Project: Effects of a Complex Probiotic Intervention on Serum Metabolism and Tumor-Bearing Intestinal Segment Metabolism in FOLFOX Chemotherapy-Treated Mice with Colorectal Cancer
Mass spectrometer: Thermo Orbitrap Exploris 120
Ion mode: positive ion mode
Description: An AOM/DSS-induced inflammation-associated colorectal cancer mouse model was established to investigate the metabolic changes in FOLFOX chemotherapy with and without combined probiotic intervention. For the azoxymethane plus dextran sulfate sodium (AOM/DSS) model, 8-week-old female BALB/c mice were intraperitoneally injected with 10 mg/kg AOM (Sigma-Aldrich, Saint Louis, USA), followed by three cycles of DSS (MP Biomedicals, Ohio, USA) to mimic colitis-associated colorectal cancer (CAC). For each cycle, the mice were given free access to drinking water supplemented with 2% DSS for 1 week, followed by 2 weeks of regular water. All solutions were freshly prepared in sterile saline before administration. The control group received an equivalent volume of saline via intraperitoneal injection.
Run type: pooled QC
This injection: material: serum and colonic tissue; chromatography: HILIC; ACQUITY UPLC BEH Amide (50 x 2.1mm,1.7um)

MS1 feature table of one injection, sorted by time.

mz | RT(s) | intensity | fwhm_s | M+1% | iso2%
74.099 | 9 | 1.2e5 | 10 | - | -
668.075 | 12 | 2.1e6 | 2 | 45 | -
163.050 | 12 | 1.3e5 | 3 | - | -
74.100 | 12 | 1.2e5 | 3 | - | -
88.076 | 13 | 1.2e6 | 12 | - | -
99.092 | 13 | 3.4e5 | 9 | - | -
527.258 | 13 | 2.6e5 | 3 | - | -
684.203 | 15 | 3.1e6 | 3 | - | -
707.169 | 15 | 3.0e6 | 3 | - | -
505.086 | 15 | 2.9e6 | 3 | - | -
878.282 | 15 | 2.7e6 | 3 | 74 | 78
615.163 | 15 | 2.5e6 | 3 | - | -
503.107 | 15 | 2.4e6 | 3 | - | -
431.068 | 15 | 2.2e6 | 3 | - | -
1147.328 | 15 | 2.1e6 | 3 | - | -
797.162 | 15 | 2.0e6 | 3 | - | -
743.196 | 15 | 1.9e6 | 3 | - | -
382.044 | 15 | 1.9e6 | 2 | - | -
322.078 | 16 | 3.5e6 | 3 | - | -
241.074 | 16 | 3.3e6 | 3 | - | -
970.783 | 16 | 3.3e6 | 3 | 39 | -
632.525 | 16 | 3.3e6 | 3 | - | -
389.112 | 16 | 3.2e6 | 2 | - | -
559.171 | 16 | 3.0e6 | 2 | - | -
604.461 | 16 | 3.0e6 | 3 | - | -
339.289 | 16 | 2.7e6 | 3 | - | -
723.143 | 16 | 2.6e6 | 3 | - | -
992.769 | 16 | 2.6e6 | 3 | 77 | -
337.274 | 16 | 2.5e6 | 3 | - | -
383.331 | 16 | 2.4e6 | 3 | - | -
942.754 | 16 | 2.3e6 | 3 | 60 | -
367.336 | 16 | 2.1e6 | 3 | - | -
994.782 | 16 | 2.1e6 | 3 | 45 | -
73.046 | 16 | 2.1e6 | 3 | - | -
301.058 | 16 | 2.0e6 | 3 | - | -
638.337 | 16 | 2.0e6 | 3 | - | -
706.540 | 16 | 1.9e6 | 4 | - | -
672.342 | 16 | 1.6e6 | 3 | - | -
952.302 | 16 | 1.6e6 | 3 | - | -
590.481 | 16 | 1.5e6 | 3 | - | -
966.755 | 16 | 1.3e6 | 3 | - | -
890.780 | 16 | 6.7e5 | 3 | - | -
874.784 | 17 | 2.7e6 | 3 | 58 | -
90.055 | 19 | 8.6e5 | 5 | - | -
802.626 | 19 | 3.2e6 | 3 | - | -
778.573 | 19 | 2.9e6 | 4 | 27 | -
87.510 | 19 | 2.9e6 | 3 | - | -
724.527 | 19 | 2.7e6 | 3 | - | -
84.284 | 19 | 2.4e6 | 2 | - | -
90.066 | 19 | 2.3e6 | 3 | - | -
750.539 | 19 | 2.1e6 | 5 | - | -
768.552 | 19 | 1.7e6 | 4 | - | -
87.398 | 19 | 1.4e6 | 2 | - | -
825.662 | 19 | 1.4e6 | 3 | - | -
87.736 | 19 | 1.4e6 | 3 | - | -
764.522 | 19 | 1.3e6 | 2 | - | -
821.530 | 19 | 1.2e6 | 3 | - | -
720.553 | 19 | 1.2e6 | 2 | - | -
748.580 | 19 | 1.1e6 | 3 | - | -
776.609 | 19 | 9.4e5 | 3 | - | -
748.615 | 19 | 9.3e5 | 2 | - | -
737.578 | 19 | 6.6e5 | 3 | - | -
88.958 | 19 | 6.4e5 | 3 | - | -
798.539 | 20 | 3.4e6 | 5 | - | -
87.624 | 20 | 2.6e6 | 3 | - | -
825.560 | 20 | 2.4e6 | 5 | 69 | 20
754.573 | 20 | 1.5e6 | 3 | - | -
852.685 | 20 | 5.8e5 | 3 | - | -
829.616 | 20 | 5.6e5 | 3 | - | -
757.622 | 21 | 2.1e6 | 3 | - | -
803.600 | 21 | 2.1e6 | 3 | 43 | -
725.560 | 21 | 1.8e6 | 4 | 43 | -
799.670 | 21 | 1.7e6 | 3 | - | -
78.287 | 21 | 1.4e6 | 3 | - | -
727.576 | 21 | 1.4e6 | 3 | - | -
783.637 | 21 | 1.2e6 | 3 | 53 | -
833.651 | 21 | 9.8e5 | 3 | - | -
90.410 | 21 | 6.3e5 | 3 | - | -
90.186 | 21 | 5.5e5 | 3 | - | -
831.636 | 21 | 4.8e5 | 3 | - | -
81.290 | 21 | 4.2e5 | 3 | - | -
745.625 | 21 | 3.9e5 | 3 | - | -
284.331 | 21 | 3.7e5 | 3 | - | -
689.559 | 21 | 2.6e6 | 3 | 46 | -
288.290 | 21 | 1.7e6 | 5 | - | -
741.531 | 21 | 1.2e6 | 3 | - | -
717.591 | 21 | 9.4e5 | 3 | - | -
259.151 | 21 | 5.7e5 | 4 | - | -
279.159 | 21 | 5.3e5 | 15 | - | -
675.544 | 21 | 4.9e5 | 3 | - | -
901.805 | 21 | 3.7e5 | 3 | - | -
283.108 | 21 | 2.7e5 | 3 | - | -
447.402 | 21 | 2.3e5 | 4 | - | -
237.170 | 22 | 2.5e6 | 5 | - | -
172.133 | 22 | 1.9e6 | 4 | - | -
295.211 | 22 | 8.9e5 | 5 | - | -
347.221 | 22 | 6.0e5 | 5 | - | -
437.374 | 22 | 2.9e5 | 3 | - | -
90.091 | 23 | 5.6e5 | 15 | - | -
193.143 | 23 | 3.8e5 | 3 | - | -
216.196 | 23 | 2.8e5 | 3 | - | -
298.085 | 23 | 2.5e5 | 3 | - | -
346.168 | 23 | 3.0e6 | 2 | - | -
281.196 | 23 | 2.2e6 | 3 | - | -
137.071 | 23 | 1.8e6 | 3 | - | -
381.311 | 23 | 1.5e6 | 3 | - | -
316.145 | 23 | 1.2e6 | 3 | - | -
99.092 | 23 | 9.0e5 | 13 | - | -
114.066 | 23 | 8.5e5 | 10 | - | -
298.222 | 23 | 5.6e5 | 5 | - | -
314.129 | 23 | 5.4e5 | 3 | - | -
99.055 | 23 | 5.4e5 | 8 | - | -
581.239 | 23 | 3.8e5 | 3 | - | -
356.264 | 23 | 3.7e5 | 3 | - | -
132.102 | 23 | 3.5e5 | 10 | - | -
349.201 | 23 | 3.2e5 | 3 | - | -
482.405 | 23 | 2.9e5 | 10 | - | -
600.469 | 23 | 2.7e5 | 4 | - | -
540.447 | 23 | 2.7e5 | 10 | - | -
106.065 | 23 | 2.6e5 | 3 | - | -
369.351 | 23 | 2.4e5 | 3 | - | -
496.421 | 23 | 2.3e5 | 6 | - | -
672.526 | 23 | 2.3e5 | 4 | - | -
357.183 | 24 | 3.4e6 | 3 | - | -
255.065 | 24 | 2.8e6 | 2 | - | -
117.102 | 24 | 2.5e6 | 3 | - | -
345.243 | 24 | 2.4e6 | 3 | - | -
321.243 | 24 | 1.9e6 | 3 | - | -
86.096 | 24 | 1.6e6 | 3 | - | -
146.060 | 24 | 1.3e6 | 3 | - | -
157.076 | 24 | 1.3e6 | 4 | - | -
347.258 | 24 | 1.2e6 | 3 | - | -
245.136 | 24 | 1.0e6 | 3 | - | -
466.353 | 24 | 8.9e5 | 3 | - | -
179.128 | 24 | 8.5e5 | 2 | - | -
159.092 | 24 | 7.6e5 | 5 | - | -
148.039 | 24 | 6.6e5 | 3 | - | -
270.191 | 24 | 5.6e5 | 4 | - | -
199.108 | 24 | 4.6e5 | 3 | - | -
147.055 | 24 | 4.3e5 | 3 | - | -
103.075 | 24 | 4.0e5 | 3 | - | -
614.484 | 24 | 3.9e5 | 11 | - | -
189.066 | 24 | 3.4e5 | 10 | - | -
187.087 | 24 | 3.2e5 | 5 | - | -
658.511 | 24 | 2.6e5 | 11 | - | -
108.056 | 25 | 3.4e6 | 10 | - | -
267.180 | 25 | 3.3e6 | 2 | - | -
317.211 | 25 | 2.9e6 | 3 | - | -
740.523 | 25 | 2.3e6 | 5 | - | -
189.149 | 25 | 2.2e6 | 2 | - | -
364.285 | 25 | 2.2e6 | 2 | - | -
172.063 | 25 | 2.2e6 | 3 | - | -
315.161 | 25 | 1.8e6 | 3 | - | -
88.076 | 25 | 1.6e6 | 11 | - | -
165.091 | 25 | 1.6e6 | 2 | - | -
277.216 | 25 | 1.5e6 | 2 | - | -
220.108 | 25 | 1.4e6 | 5 | - | -
172.087 | 25 | 1.3e6 | 11 | - | -
329.248 | 25 | 1.2e6 | 3 | - | -
295.227 | 25 | 1.2e6 | 2 | - | -
125.071 | 25 | 1.2e6 | 10 | - | -
219.076 | 25 | 1.2e6 | 4 | - | -
299.201 | 25 | 1.1e6 | 3 | - | -
114.091 | 25 | 1.0e6 | 7 | - | -
742.535 | 25 | 9.7e5 | 7 | - | -
149.071 | 25 | 3.5e5 | 9 | - | -
132.044 | 25 | 3.3e5 | 4 | - | -
628.499 | 25 | 2.4e5 | 10 | - | -
221.092 | 25 | 3.2e6 | 3 | - | -
505.306 | 25 | 3.0e6 | 2 | - | -
174.149 | 25 | 2.2e6 | 3 | - | -
349.238 | 25 | 2.0e6 | 3 | - | -
359.151 | 25 | 1.0e6 | 3 | - | -
231.120 | 25 | 9.4e5 | 2 | - | -
627.535 | 25 | 9.1e5 | 3 | - | -
165.112 | 25 | 6.5e5 | 2 | - | -
185.071 | 25 | 3.8e5 | 7 | - | -
304.285 | 26 | 2.9e6 | 4 | 21 | -
359.219 | 26 | 1.4e6 | 3 | - | -
325.144 | 26 | 9.4e5 | 3 | - | -
253.165 | 26 | 9.1e5 | 3 | - | -
205.097 | 26 | 4.6e5 | 4 | - | -
329.140 | 26 | 4.4e5 | 5 | - | -
102.128 | 27 | 3.1e6 | 15 | - | -
354.264 | 27 | 2.8e6 | 3 | - | -
281.175 | 27 | 2.6e6 | 2 | - | -
860.587 | 27 | 2.3e6 | 2 | - | -
858.572 | 27 | 2.0e6 | 2 | - | -
792.552 | 27 | 1.6e6 | 4 | 45 | -
783.641 | 27 | 1.2e6 | 9 | - | -
382.295 | 27 | 9.8e5 | 3 | - | -
233.092 | 27 | 8.1e5 | 8 | - | -
207.076 | 27 | 7.2e5 | 3 | - | -
122.081 | 27 | 6.2e5 | 12 | - | -
145.076 | 27 | 6.0e5 | 4 | - | -
237.148 | 27 | 5.2e5 | 6 | - | -
84.081 | 27 | 3.2e5 | 13 | - | -
797.661 | 27 | 3.1e5 | 4 | - | -
831.642 | 27 | 2.9e5 | 4 | - | -
240.181 | 27 | 3.0e6 | 3 | - | -
990.703 | 27 | 1.8e6 | 3 | 62 | -
233.079 | 27 | 1.3e6 | 3 | - | -
212.149 | 27 | 9.7e5 | 3 | - | -
170.071 | 27 | 8.9e5 | 7 | - | -
133.086 | 27 | 8.6e5 | 3 | - | -
833.654 | 27 | 6.1e5 | 6 | - | -
745.627 | 27 | 5.9e5 | 7 | - | -
727.576 | 27 | 5.8e5 | 8 | - | -
718.595 | 27 | 4.0e5 | 3 | - | -
135.044 | 27 | 3.3e5 | 7 | - | -
89.738 | 27 | 3.3e5 | 6 | - | -
77.951 | 27 | 2.5e5 | 5 | - | -
253.143 | 28 | 3.5e6 | 3 | 16 | -
256.175 | 28 | 3.2e6 | 3 | - | -
78.175 | 28 | 2.7e6 | 6 | - | -
785.653 | 28 | 2.6e6 | 8 | - | -
284.207 | 28 | 1.6e6 | 3 | - | -
78.287 | 28 | 1.1e6 | 8 | - | -
173.078 | 28 | 1.0e6 | 3 | - | -
803.604 | 28 | 8.7e5 | 5 | - | -
168.123 | 28 | 8.1e5 | 3 | - | -
426.358 | 28 | 8.1e5 | 7 | - | -
118.086 | 28 | 6.9e5 | 4 | - | -
126.074 | 28 | 6.2e5 | 2 | - | -
193.122 | 28 | 6.2e5 | 4 | - | -
275.125 | 28 | 4.0e5 | 3 | - | -
801.683 | 28 | 3.3e5 | 4 | - | -
176.071 | 28 | 1.9e5 | 7 | - | -
299.149 | 29 | 3.3e6 | 3 | - | -
321.131 | 29 | 2.4e6 | 3 | - | -
689.559 | 29 | 2.3e6 | 8 | 46 | 12
261.131 | 29 | 2.0e6 | 3 | - | -
702.564 | 29 | 1.8e6 | 9 | - | -
344.207 | 29 | 1.8e6 | 3 | - | -
90.067 | 29 | 1.7e6 | 5 | - | -
730.596 | 29 | 1.4e6 | 8 | - | -
165.076 | 29 | 1.4e6 | 3 | - | -
337.105 | 29 | 1.4e6 | 3 | - | -
757.623 | 29 | 1.4e6 | 9 | - | -
306.264 | 29 | 1.3e6 | 3 | - | -
725.560 | 29 | 1.2e6 | 7 | - | -
277.105 | 29 | 1.1e6 | 3 | - | -
135.080 | 29 | 8.8e5 | 3 | - | -
305.157 | 29 | 6.5e5 | 3 | - | -
331.155 | 29 | 4.7e5 | 6 | - | -
90.186 | 29 | 3.8e5 | 7 | - | -
756.599 | 29 | 3.1e5 | 5 | - | -
81.290 | 29 | 2.8e5 | 7 | - | -
78.399 | 29 | 2.4e5 | 6 | - | -
743.610 | 29 | 2.3e5 | 4 | - | -
448.342 | 29 | 2.2e5 | 3 | - | -
103.131 | 29 | 2.1e5 | 9 | - | -
280.263 | 29 | 1.1e6 | 3 | - | -
398.290 | 29 | 1.1e6 | 3 | 21 | -
298.274 | 29 | 9.8e5 | 3 | - | -
279.232 | 29 | 9.6e5 | 5 | - | -
335.221 | 29 | 7.5e5 | 3 | - | -
707.597 | 29 | 7.1e5 | 8 | - | -
337.235 | 29 | 6.9e5 | 3 | - | -
370.259 | 29 | 6.3e5 | 3 | - | -
375.214 | 29 | 3.9e5 | 3 | - | -
130.159 | 29 | 2.8e5 | 7 | - | -
494.405 | 30 | 2.1e6 | 3 | - | -
89.619 | 30 | 1.6e6 | 5 | - | -
786.526 | 30 | 1.0e6 | 5 | 48 | -
758.480 | 30 | 6.8e5 | 8 | - | -
185.128 | 30 | 6.4e5 | 3 | - | -
245.059 | 30 | 5.9e5 | 4 | - | -
675.543 | 30 | 5.0e5 | 7 | 45 | -
760.493 | 30 | 4.6e5 | 5 | - | -
206.139 | 30 | 4.4e5 | 3 | - | -
759.537 | 30 | 4.4e5 | 5 | - | -
122.071 | 30 | 3.8e5 | 11 | - | -
786.479 | 30 | 3.5e5 | 4 | - | -
836.669 | 30 | 2.6e5 | 5 | - | -
90.521 | 30 | 2.5e5 | 6 | - | -
101.071 | 30 | 2.1e5 | 6 | - | -
90.297 | 30 | 1.7e5 | 4 | - | -
327.201 | 31 | 2.3e6 | 4 | 18 | -
86.953 | 31 | 1.7e6 | 5 | - | -
799.670 | 31 | 1.5e6 | 7 | - | -
786.506 | 31 | 8.5e5 | 7 | - | -
365.232 | 31 | 6.6e5 | 3 | - | -
365.157 | 31 | 4.1e5 | 4 | - | -
610.184 | 31 | 4.1e5 | 12 | - | -
227.175 | 31 | 3.2e5 | 3 | - | -
344.189 | 31 | 1.9e6 | 3 | - | -
716.566 | 31 | 1.4e6 | 3 | - | -
538.431 | 31 | 1.1e6 | 3 | - | -
792.552 | 31 | 9.6e5 | 2 | - | -
130.086 | 31 | 8.0e5 | 4 | - | -
371.227 | 31 | 7.8e5 | 4 | - | -
188.967 | 31 | 6.5e5 | 3 | - | -
728.561 | 31 | 5.9e5 | 5 | - | -
787.678 | 31 | 5.8e5 | 6 | - | -
177.066 | 31 | 5.0e5 | 3 | - | -
714.550 | 31 | 4.0e5 | 4 | - | -
720.590 | 31 | 3.6e5 | 7 | - | -
577.483 | 31 | 2.8e5 | 3 | - | -
759.626 | 31 | 2.8e5 | 7 | - | -
81.619 | 31 | 2.4e5 | 7 | - | -
902.698 | 32 | 2.8e6 | 3 | 54 | -
900.683 | 32 | 2.3e6 | 3 | 60 | -
86.060 | 32 | 1.2e6 | 4 | - | -
140.002 | 32 | 6.4e5 | 8 | - | -
758.662 | 32 | 4.9e5 | 6 | - | -
764.522 | 32 | 4.6e5 | 3 | - | -
409.183 | 32 | 4.4e5 | 3 | - | -
743.539 | 32 | 3.1e5 | 3 | - | -
144.982 | 32 | 2.5e5 | 3 | - | -
844.620 | 33 | 2.7e6 | 3 | - | -
153.066 | 33 | 2.5e6 | 2 | - | -
894.694 | 33 | 2.0e6 | 2 | 47 | -
94.071 | 33 | 9.2e5 | 3 | - | -
781.630 | 33 | 8.3e5 | 2 | - | -
840.588 | 33 | 7.5e5 | 2 | - | -
199.001 | 33 | 4.0e5 | 7 | - | -
89.954 | 33 | 1.8e6 | 2 | - | -
88.290 | 33 | 1.7e6 | 3 | - | -
90.957 | 33 | 1.7e6 | 3 | - | -
802.573 | 33 | 1.5e6 | 2 | - | -
91.181 | 33 | 1.1e6 | 3 | - | -
891.665 | 33 | 8.5e5 | 3 | - | -
92.733 | 34 | 2.8e6 | 5 | - | -
90.064 | 34 | 2.4e6 | 3 | - | -
92.843 | 34 | 2.4e6 | 2 | - | -
85.175 | 34 | 2.0e6 | 3 | - | -
520.332 | 34 | 1.8e6 | 5 | - | -
870.539 | 34 | 1.6e6 | 3 | - | -
88.066 | 34 | 7.4e5 | 3 | - | -
842.664 | 35 | 1.8e6 | 3 | - | -
88.510 | 35 | 1.5e6 | 2 | - | -
302.305 | 35 | 1.4e6 | 7 | - | -
91.177 | 35 | 1.4e6 | 3 | - | -
764.559 | 35 | 1.4e6 | 5 | - | -
86.285 | 35 | 5.9e5 | 3 | - | -
90.403 | 35 | 2.1e6 | 3 | - | -
819.569 | 35 | 1.8e6 | 4 | - | -
795.570 | 35 | 1.5e6 | 5 | - | -
201.645 | 35 | 1.3e6 | 3 | - | -
774.638 | 35 | 1.3e6 | 5 | - | -
801.658 | 35 | 1.2e6 | 5 | 74 | -
738.543 | 35 | 9.8e5 | 4 | - | -
85.399 | 35 | 8.6e5 | 3 | - | -
195.644 | 35 | 8.6e5 | 3 | - | -
87.736 | 36 | 3.2e6 | 3 | - | -
88.958 | 36 | 1.3e6 | 5 | - | -
196.652 | 36 | 1.2e6 | 4 | - | -
87.624 | 37 | 3.4e6 | 5 | - | -
85.955 | 37 | 1.2e6 | 3 | - | -
82.957 | 37 | 7.0e5 | 5 | - | -
564.359 | 37 | 6.5e5 | 9 | - | -
87.847 | 37 | 6.4e5 | 7 | - | -
86.067 | 37 | 6.3e5 | 4 | - | -
193.227 | 37 | 6.0e5 | 4 | - | -
769.554 | 37 | 3.2e6 | 6 | 47 | -
85.843 | 37 | 2.4e6 | 4 | - | -
728.561 | 37 | 1.7e6 | 8 | - | -
86.728 | 37 | 1.7e6 | 3 | - | -
741.529 | 37 | 1.6e6 | 6 | - | -
84.062 | 37 | 1.6e6 | 3 | - | -
190.148 | 37 | 1.0e6 | 3 | - | -
86.840 | 37 | 8.0e5 | 5 | - | -
754.535 | 37 | 8.0e5 | 5 | - | -
764.524 | 38 | 3.1e6 | 6 | 49 | -
718.574 | 38 | 2.3e6 | 7 | 52 | -
726.539 | 38 | 1.8e6 | 5 | 53 | -
189.645 | 38 | 1.8e6 | 4 | - | -
771.066 | 38 | 1.6e6 | 5 | - | -
766.534 | 38 | 1.6e6 | 5 | - | -
189.767 | 38 | 9.7e5 | 4 | - | -
716.556 | 38 | 9.6e5 | 3 | - | -
88.503 | 38 | 9.4e5 | 3 | - | -
81.395 | 38 | 9.2e5 | 3 | - | -
743.545 | 38 | 8.0e5 | 5 | - | -
190.019 | 38 | 7.0e5 | 4 | - | -
84.844 | 38 | 6.6e5 | 3 | - | -
81.731 | 39 | 3.1e6 | 5 | - | -
730.575 | 39 | 2.0e6 | 7 | 46 | -
784.078 | 39 | 1.3e6 | 5 | 74 | -
82.729 | 39 | 6.2e5 | 4 | - | -
720.553 | 39 | 3.3e6 | 5 | 55 | -
111.055 | 39 | 2.3e6 | 3 | - | -
778.048 | 39 | 7.9e5 | 3 | - | -
733.594 | 39 | 4.2e5 | 5 | - | -
700.526 | 40 | 1.4e6 | 6 | - | -
398.761 | 40 | 9.6e5 | 5 | 42 | -
270.315 | 40 | 6.8e5 | 3 | - | -
838.627 | 40 | 6.7e5 | 6 | - | -
429.279 | 40 | 3.9e5 | 3 | - | -
716.523 | 40 | 3.4e6 | 5 | 48 | -
750.602 | 40 | 3.3e6 | 5 | 38 | -
718.537 | 40 | 1.8e6 | 5 | 39 | -
740.519 | 40 | 1.8e6 | 6 | - | -
702.537 | 40 | 1.6e6 | 7 | - | -
266.186 | 40 | 1.5e6 | 4 | - | -
742.536 | 40 | 1.2e6 | 6 | - | -
90.091 | 40 | 5.7e5 | 46 | - | -
78.175 | 40 | 5.2e5 | 8 | - | -
309.109 | 40 | 4.4e5 | 7 | - | -
